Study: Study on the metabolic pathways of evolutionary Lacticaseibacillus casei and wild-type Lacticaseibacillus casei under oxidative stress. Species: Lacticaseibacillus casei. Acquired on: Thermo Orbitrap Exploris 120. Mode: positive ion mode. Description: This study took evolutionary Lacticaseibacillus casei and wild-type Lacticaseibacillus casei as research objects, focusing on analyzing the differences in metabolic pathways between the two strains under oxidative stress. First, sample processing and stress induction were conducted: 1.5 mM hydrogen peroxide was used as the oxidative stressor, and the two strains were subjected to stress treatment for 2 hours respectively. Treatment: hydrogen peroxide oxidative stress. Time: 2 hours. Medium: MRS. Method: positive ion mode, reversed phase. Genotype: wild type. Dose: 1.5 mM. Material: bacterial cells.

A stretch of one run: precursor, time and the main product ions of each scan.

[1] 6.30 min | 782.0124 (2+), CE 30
{"ions": {"307.263": 100.0, "177.112": 25.9, "184.073": 17.5, "308.267": 17.1, "309.278": 9.7, "155.071": 8.5, "239.149": 7.5, "283.175": 6.9, "195.122": 5.4, "331.174": 5.0, "287.150": 4.8, "263.236": 4.7, "175.097": 4.6, "245.226": 4.5, "243.124": 4.5, "221.138": 4.4, "375.202": 3.9, "199.096": 3.8, "327.203": 3.8, "419.227": 3.7, "264.269": 3.4, "289.254": 3.1, "163.148": 3.0, "351.290": 2.9, "157.086": 2.9, "151.148": 2.8, "175.149": 2.6, "333.280": 2.6}}

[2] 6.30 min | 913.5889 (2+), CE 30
{"ions": {"307.263": 100.0, "177.112": 27.7, "309.279": 14.1, "308.267": 13.7, "831.493": 8.6, "155.070": 7.9, "175.096": 6.4, "283.176": 5.8, "239.148": 5.7, "351.291": 4.9, "289.253": 4.6, "831.997": 4.1, "327.200": 4.1, "333.280": 3.8, "375.201": 3.7, "371.226": 3.5, "830.495": 3.3, "181.086": 3.2, "245.226": 3.1, "199.096": 3.1, "163.148": 3.1, "221.138": 3.0, "151.148": 2.9, "195.122": 2.9, "243.123": 2.8, "287.149": 2.7, "419.227": 2.7, "463.254": 2.5}}

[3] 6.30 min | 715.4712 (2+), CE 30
{"ions": {"307.263": 100.0, "177.112": 30.0, "306.279": 23.8, "308.268": 13.7, "239.149": 12.0, "339.287": 11.4, "313.273": 10.8, "155.071": 10.4, "195.122": 9.3, "243.123": 8.3, "282.280": 7.7, "309.276": 7.6, "287.148": 7.5, "199.098": 6.8, "245.226": 6.6, "263.237": 6.1, "283.176": 6.1, "175.097": 5.9, "341.305": 5.4, "375.200": 5.2, "331.175": 5.1, "149.133": 4.9, "151.096": 4.4, "289.253": 4.3, "327.201": 4.3, "221.139": 3.9, "161.132": 3.9, "340.292": 3.7}}

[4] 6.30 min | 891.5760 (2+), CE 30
{"ions": {"307.263": 100.0, "177.112": 23.9, "308.267": 11.9, "283.175": 6.6, "155.070": 6.5, "809.481": 6.0, "289.252": 5.8, "239.149": 5.5, "175.096": 5.4, "327.200": 5.0, "221.137": 3.8, "351.289": 3.8, "245.227": 3.3, "809.980": 3.3, "309.278": 3.2, "375.200": 3.1, "199.096": 3.1, "243.123": 3.0, "331.175": 2.9, "371.228": 2.8, "151.148": 2.8, "195.120": 2.7, "163.148": 2.5, "808.484": 2.5, "287.149": 2.5, "419.228": 2.4, "157.085": 2.3, "161.132": 2.2}}

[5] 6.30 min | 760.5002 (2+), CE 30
{"ions": {"184.073": 100.0, "307.263": 6.1, "308.266": 2.6, "177.112": 2.0}}

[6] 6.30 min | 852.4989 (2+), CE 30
{"ions": {"852.505": 100.0, "307.263": 4.3, "1682.034": 2.9, "184.073": 2.2, "1683.031": 1.8, "309.279": 1.3, "1378.775": 1.2, "1377.771": 1.0, "177.112": 0.8, "308.267": 0.7, "1379.776": 0.7, "1376.767": 0.6}}

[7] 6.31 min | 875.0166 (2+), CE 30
{"ions": {"875.019": 100.0, "307.263": 3.7, "1726.053": 3.1, "1727.031": 2.4, "694.666": 1.8, "1728.005": 1.0, "177.112": 1.0, "309.279": 0.7, "308.266": 0.6}}

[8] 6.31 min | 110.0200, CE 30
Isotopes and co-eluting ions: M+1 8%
{"ions": {"110.020": 100.0, "77.999": 60.5, "87.004": 35.4, "88.004": 25.8, "78.999": 18.2, "42.034": 15.8, "89.008": 15.3, "90.008": 8.0, "68.993": 7.6, "98.014": 5.9, "82.997": 4.1, "83.997": 3.2, "99.014": 3.1, "69.994": 2.0, "97.009": 1.2}}

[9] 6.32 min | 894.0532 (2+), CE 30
{"ions": {"1463.818": 100.0, "307.263": 85.0, "1464.816": 51.1, "1507.849": 35.6, "525.288": 28.0, "481.262": 25.3, "569.314": 22.4, "437.235": 21.2, "1593.968": 20.1, "393.211": 20.0, "1549.944": 20.0, "1505.913": 17.8, "1508.850": 17.2, "613.341": 15.6, "349.183": 14.9, "308.267": 14.9, "1638.001": 14.2, "1461.889": 13.6, "1594.968": 12.7, "1550.945": 12.1, "655.442": 11.8, "305.157": 11.4, "177.112": 11.4, "1287.716": 10.9, "1741.080": 10.8, "787.518": 10.5, "1506.929": 10.3, "699.469": 10.1}}

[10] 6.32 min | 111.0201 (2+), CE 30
{"ions": {"90.507": 100.0, "111.020": 72.9, "99.512": 56.3, "78.999": 40.8, "88.004": 21.9, "83.997": 13.9, "115.964": 11.4, "91.505": 8.6, "138.980": 7.3, "131.533": 6.9, "133.975": 6.5, "69.994": 6.3, "91.009": 6.2, "100.510": 4.9, "100.014": 4.4, "98.000": 3.5, "79.997": 3.2, "156.990": 2.3, "93.002": 2.0}}

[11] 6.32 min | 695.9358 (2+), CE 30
{"ions": {"1067.582": 100.0, "1111.609": 77.1, "307.263": 53.4, "309.279": 51.2, "1068.584": 37.0, "1112.612": 33.1, "1373.839": 24.3, "437.236": 20.2, "1374.844": 19.9, "678.641": 16.8, "393.212": 14.2, "481.259": 14.1, "1197.726": 14.1, "311.293": 13.1, "1241.763": 13.0, "308.266": 10.7, "1153.707": 10.3, "261.131": 9.8, "305.158": 9.7, "280.263": 9.5, "349.185": 9.1, "1109.681": 8.0, "262.253": 7.0, "741.387": 6.7, "979.531": 6.7, "354.270": 6.5, "525.291": 6.4, "1023.559": 6.4}}

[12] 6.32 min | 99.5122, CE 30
{"ions": {"69.033": 100.0, "58.029": 56.7, "83.086": 50.1, "60.904": 31.6, "63.046": 29.9}}

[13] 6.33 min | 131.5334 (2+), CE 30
{"ions": {"111.020": 100.0, "90.507": 72.5, "99.512": 54.2, "86.096": 37.2, "131.533": 13.5, "78.999": 11.2, "88.004": 10.7, "112.018": 10.6, "111.522": 8.2, "91.505": 7.0, "100.510": 6.3, "91.009": 4.0, "100.014": 3.9, "115.964": 3.0, "138.980": 2.8, "69.994": 2.8, "133.974": 2.3}}

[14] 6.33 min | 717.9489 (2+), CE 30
{"ions": {"1111.608": 100.0, "577.519": 87.2, "1155.636": 68.6, "184.073": 68.0, "307.268": 41.8, "1112.610": 36.4, "1156.639": 31.4, "306.279": 30.8, "313.273": 25.1, "1417.869": 21.8, "437.235": 18.0, "299.258": 17.1, "314.277": 16.3, "481.264": 14.5, "393.210": 14.1, "1418.860": 14.0, "1197.725": 13.5, "1241.761": 13.3, "1285.788": 12.9, "525.287": 9.8, "282.279": 9.6, "1242.773": 9.2, "305.157": 9.1, "195.003": 7.6, "1153.694": 7.1, "308.305": 7.1, "349.185": 7.0, "1067.576": 7.0}}

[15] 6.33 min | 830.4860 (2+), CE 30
{"ions": {"830.492": 100.0, "307.263": 5.2, "650.643": 4.3, "1637.995": 3.9, "1638.983": 2.3, "184.073": 2.1, "309.278": 1.3, "1333.743": 1.0, "177.112": 0.9, "308.267": 0.9, "1335.754": 0.7, "1334.754": 0.7, "300.290": 0.7, "282.279": 0.6, "155.071": 0.5, "632.636": 0.5, "668.656": 0.5}}

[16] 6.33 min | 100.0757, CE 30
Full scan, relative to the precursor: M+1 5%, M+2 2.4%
{"ions": {"100.076": 100.0, "59.060": 2.9}}

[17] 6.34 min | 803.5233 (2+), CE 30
{"ions": {"307.263": 100.0, "177.112": 22.1, "184.073": 14.8, "622.612": 13.2, "308.266": 11.5, "623.615": 10.4, "239.148": 6.6, "175.097": 6.5, "155.070": 5.5, "283.176": 5.2, "331.175": 4.6, "289.251": 4.5, "199.096": 4.3, "195.123": 4.2, "309.278": 4.0, "263.236": 3.9, "245.227": 3.6, "226.938": 3.6, "327.202": 3.4, "151.149": 3.2, "243.122": 3.1, "221.137": 3.0, "282.278": 3.0, "161.133": 3.0, "351.290": 2.9, "375.203": 2.9, "151.096": 2.8, "157.086": 2.7}}

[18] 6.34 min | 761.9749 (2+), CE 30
{"ions": {"184.073": 100.0, "1199.660": 25.5, "185.077": 14.9, "307.263": 14.8, "1243.687": 13.9, "1200.659": 10.6, "1244.689": 6.5, "481.262": 4.5, "1505.906": 4.0, "437.234": 3.9, "1285.792": 3.9, "1329.815": 3.8, "393.208": 3.4, "1373.850": 2.9, "1241.751": 2.7, "525.289": 2.6, "305.157": 2.5, "349.185": 2.2, "1506.919": 2.2, "457.231": 2.2, "308.267": 2.1, "261.130": 2.0}}

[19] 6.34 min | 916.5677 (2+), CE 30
{"ions": {"1507.846": 100.0, "307.263": 88.3, "1508.847": 67.8, "1551.876": 35.7, "525.286": 27.8, "481.262": 23.7, "1509.846": 23.2, "569.315": 22.9, "437.235": 20.6, "1552.870": 20.5, "308.266": 20.1, "1637.997": 18.3, "1593.967": 18.3, "393.210": 17.0, "349.184": 16.9, "1594.969": 15.3, "699.464": 14.9, "613.339": 14.8, "1549.936": 14.7, "1638.993": 14.4, "1550.953": 13.8, "309.278": 13.5, "1505.926": 13.0, "743.496": 12.9, "1786.086": 12.5, "655.443": 11.5, "177.112": 10.7, "1331.744": 10.4}}

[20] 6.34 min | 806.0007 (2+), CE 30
{"ions": {"1287.716": 100.0, "307.263": 62.7, "1331.739": 47.0, "1288.717": 40.8, "481.262": 19.1, "1332.740": 18.9, "437.236": 17.7, "1417.860": 16.5, "525.288": 15.7, "1373.837": 13.6, "184.073": 11.9, "393.209": 11.4, "1461.890": 11.3, "1329.815": 10.9, "349.183": 10.5, "1593.962": 10.3, "308.266": 10.0, "305.157": 9.7, "569.314": 9.6, "1374.826": 8.0, "1199.656": 7.9, "261.130": 7.4, "1111.612": 7.3, "1155.635": 7.2, "309.278": 6.9, "1418.863": 6.8, "177.112": 6.5, "1285.788": 6.4}}

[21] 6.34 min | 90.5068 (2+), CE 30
{"ions": {"44.049": 100.0, "72.081": 5.5, "45.053": 3.5, "106.090": 2.5}}

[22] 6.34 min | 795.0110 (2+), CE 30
{"ions": {"184.073": 100.0, "307.263": 69.9, "309.278": 48.3, "323.295": 30.9, "177.112": 21.7, "155.071": 12.3, "308.267": 8.3, "1549.930": 8.1, "1550.936": 8.0, "551.323": 7.4, "310.279": 5.9, "607.388": 5.7, "239.146": 5.4, "175.095": 5.0, "195.122": 4.6, "264.265": 4.5, "331.172": 4.2, "324.295": 4.0, "287.146": 4.0, "283.173": 3.9, "199.096": 3.8, "1565.935": 3.7, "161.132": 3.5, "243.121": 3.5, "245.225": 3.4, "185.076": 3.4, "175.147": 3.3, "351.289": 3.2}}

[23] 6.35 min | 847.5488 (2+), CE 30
{"ions": {"307.263": 100.0, "666.639": 38.5, "667.643": 24.5, "177.112": 24.0, "282.279": 17.4, "308.266": 12.0, "648.627": 7.5, "649.631": 6.2, "283.175": 6.0, "175.096": 5.6, "155.070": 5.6, "300.290": 5.5, "221.138": 5.0, "289.253": 4.9, "327.201": 4.6, "765.459": 4.4, "239.149": 4.1, "264.268": 4.1, "283.283": 3.7, "151.148": 3.6, "331.175": 3.6, "184.073": 3.5, "375.201": 3.3, "310.310": 3.2, "351.289": 3.2, "181.085": 3.0, "243.123": 3.0, "263.236": 2.8}}

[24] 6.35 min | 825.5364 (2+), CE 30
{"ions": {"307.263": 100.0, "184.073": 31.2, "177.112": 22.9, "308.266": 13.3, "309.278": 8.6, "239.148": 7.5, "155.070": 6.8, "175.096": 5.6, "289.253": 5.1, "327.201": 4.5, "287.149": 4.4, "195.122": 4.3, "375.202": 4.0, "283.175": 3.8, "185.076": 3.8, "351.291": 3.8, "245.227": 3.7, "199.096": 3.3, "163.148": 3.0, "331.176": 3.0, "263.235": 2.9, "157.086": 2.9, "371.230": 2.8, "175.148": 2.8, "415.253": 2.8, "165.164": 2.7, "243.122": 2.7, "151.148": 2.7}}

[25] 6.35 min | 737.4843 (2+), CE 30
{"ions": {"307.263": 100.0, "177.112": 24.8, "308.267": 15.3, "184.073": 10.0, "239.149": 8.6, "155.071": 8.0, "283.176": 6.4, "243.124": 6.2, "263.238": 6.1, "199.098": 6.0, "195.123": 5.9, "175.097": 5.7, "309.279": 5.3, "287.150": 5.2, "226.933": 5.1, "331.175": 4.8, "327.204": 4.4, "161.134": 4.1, "375.200": 4.0, "245.226": 3.5, "151.148": 3.4, "289.254": 3.2, "415.254": 2.9, "307.309": 2.9, "371.231": 2.8, "151.098": 2.8, "419.227": 2.6, "221.138": 2.3}}

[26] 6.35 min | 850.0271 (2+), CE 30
{"ions": {"1375.767": 100.0, "307.263": 76.5, "1376.765": 49.5, "1419.795": 43.0, "525.289": 23.3, "1420.789": 21.4, "481.262": 20.1, "437.236": 17.6, "1505.921": 17.1, "1461.892": 16.7, "393.209": 15.8, "569.311": 15.4, "1549.934": 14.7, "308.266": 14.0, "1417.872": 12.5, "349.182": 12.5, "305.158": 11.3, "1506.911": 11.2, "1373.856": 10.6, "1243.681": 10.2, "1462.891": 9.5, "1550.949": 8.8, "655.434": 8.5, "177.112": 8.3, "1682.021": 8.0, "1199.658": 8.0, "567.392": 8.0, "1418.873": 8.0}}

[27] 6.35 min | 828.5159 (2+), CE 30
{"ions": {"1331.741": 100.0, "307.263": 74.2, "1332.743": 60.8, "1375.772": 42.5, "1376.764": 27.2, "481.263": 24.2, "437.236": 20.0, "525.290": 19.6, "1333.741": 17.2, "569.315": 15.3, "308.267": 15.0, "1417.870": 14.5, "349.184": 13.6, "393.209": 13.1, "1373.840": 13.0, "1461.887": 12.9, "1505.917": 11.5, "309.278": 11.3, "305.157": 10.4, "1418.867": 9.7, "1462.872": 9.5, "261.131": 8.9, "1199.667": 8.7, "1506.911": 8.4, "1155.632": 8.3, "1374.849": 8.2, "1329.820": 8.2, "1638.000": 8.1}}

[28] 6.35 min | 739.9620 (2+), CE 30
{"ions": {"1155.634": 100.0, "306.279": 70.0, "1199.660": 60.2, "307.263": 56.0, "1156.636": 42.5, "1200.664": 24.8, "1461.889": 19.0, "437.235": 16.1, "481.263": 13.5, "1241.762": 13.2, "1285.789": 12.5, "1462.888": 12.1, "309.278": 11.6, "525.286": 11.0, "1329.813": 10.6, "308.266": 9.7, "261.130": 9.3, "393.211": 9.1, "349.184": 8.7, "1197.737": 8.3, "305.158": 8.0, "1023.560": 7.3, "523.363": 6.0, "979.532": 6.0, "1330.820": 5.9, "1286.784": 5.8, "1242.761": 5.7, "1067.582": 5.3}}

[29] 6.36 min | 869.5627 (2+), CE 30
{"ions": {"307.263": 100.0, "869.573": 28.6, "177.112": 23.2, "308.267": 14.7, "309.278": 12.6, "155.070": 6.5, "787.473": 6.2, "175.096": 6.0, "239.148": 5.2, "283.175": 4.8, "289.253": 4.7, "221.137": 4.2, "287.149": 4.0, "371.225": 3.8, "327.202": 3.7, "351.290": 3.6, "199.097": 3.5, "243.123": 3.3, "195.123": 3.3, "245.225": 3.1, "333.280": 3.1, "151.148": 2.8, "161.133": 2.6, "786.476": 2.6, "263.237": 2.4, "163.148": 2.3, "157.086": 2.3, "331.177": 2.3}}

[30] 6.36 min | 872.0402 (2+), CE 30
{"ions": {"1419.793": 100.0, "307.263": 80.4, "1420.788": 48.4, "1463.818": 36.1, "525.288": 20.7, "481.262": 20.2, "1464.819": 18.3, "437.236": 17.3, "569.314": 15.9, "393.209": 15.5, "1549.942": 15.1, "1505.915": 13.9, "1461.890": 13.4, "699.467": 12.7, "308.266": 12.6, "1697.038": 12.1, "349.184": 11.3, "1593.975": 11.0, "177.112": 10.8, "655.441": 10.7, "309.278": 10.1, "305.157": 10.0, "1417.862": 9.9, "1506.911": 9.3, "613.343": 9.3, "1287.718": 9.1, "1550.943": 9.1, "743.492": 8.4}}
